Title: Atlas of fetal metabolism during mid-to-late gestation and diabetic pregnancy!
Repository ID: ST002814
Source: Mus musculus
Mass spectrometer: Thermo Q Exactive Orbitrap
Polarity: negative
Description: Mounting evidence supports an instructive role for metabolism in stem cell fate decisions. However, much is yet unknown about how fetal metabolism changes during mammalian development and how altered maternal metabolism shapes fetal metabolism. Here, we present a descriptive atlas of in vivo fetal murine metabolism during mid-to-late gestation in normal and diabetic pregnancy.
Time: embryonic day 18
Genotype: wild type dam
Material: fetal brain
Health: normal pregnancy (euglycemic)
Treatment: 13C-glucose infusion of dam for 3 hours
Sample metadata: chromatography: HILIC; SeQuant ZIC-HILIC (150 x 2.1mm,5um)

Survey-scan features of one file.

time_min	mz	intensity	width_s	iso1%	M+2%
9.80	282.0284	2.4e4	23	-	-
9.80	258.9784	2.3e4	20	-	-
9.80	157.0606	1.5e4	242	-	-
9.86	303.1010	1.8e5	19	-	-
9.86	443.0154	1.5e5	23	13	19
9.86	810.0783	1.1e5	16	27	-
9.86	129.0418	8.6e4	16	-	-
9.86	415.5198	8.5e4	16	43	-
9.86	705.1494	8.1e4	16	-	-
9.86	200.0553	7.8e4	16	-	-
9.86	832.0507	7.5e4	16	35	-
9.86	303.0972	7.4e4	22	-	-
9.86	303.1060	6.3e4	22	-	-
9.86	475.0859	6.0e4	19	-	-
9.86	303.0123	5.7e4	19	-	-
9.86	479.0366	5.6e4	23	-	-
9.86	244.0456	5.5e4	19	-	-
9.86	274.1404	5.0e4	19	-	-
9.86	303.0487	4.4e4	16	-	-
9.86	303.1586	4.4e4	13	-	-
9.86	156.0289	4.1e4	16	-	-
9.86	406.1821	3.9e4	16	-	-
9.86	401.2722	2.9e4	19	-	-
9.86	226.0349	2.8e4	13	-	-
9.86	585.0942	2.8e4	16	-	-
9.86	426.5107	2.5e4	13	-	-
9.86	615.2583	2.5e4	19	-	-
9.86	157.0493	2.5e4	405	-	-
9.86	182.9986	2.1e4	83	-	-
9.86	127.0500	2.0e4	142	-	-
9.86	464.5078	1.8e4	16	-	-
9.86	629.2745	1.2e4	16	-	-
9.91	492.0852	2.2e5	16	18	-
9.91	495.1094	1.6e5	22	21	-
9.91	545.1484	1.5e5	16	18	-
9.91	629.1565	1.4e5	16	-	-
9.91	182.9373	1.0e5	43	-	-
9.91	513.1205	9.8e4	19	25	-
9.91	187.9945	7.2e4	33	-	-
9.91	459.0647	6.7e4	13	-	-
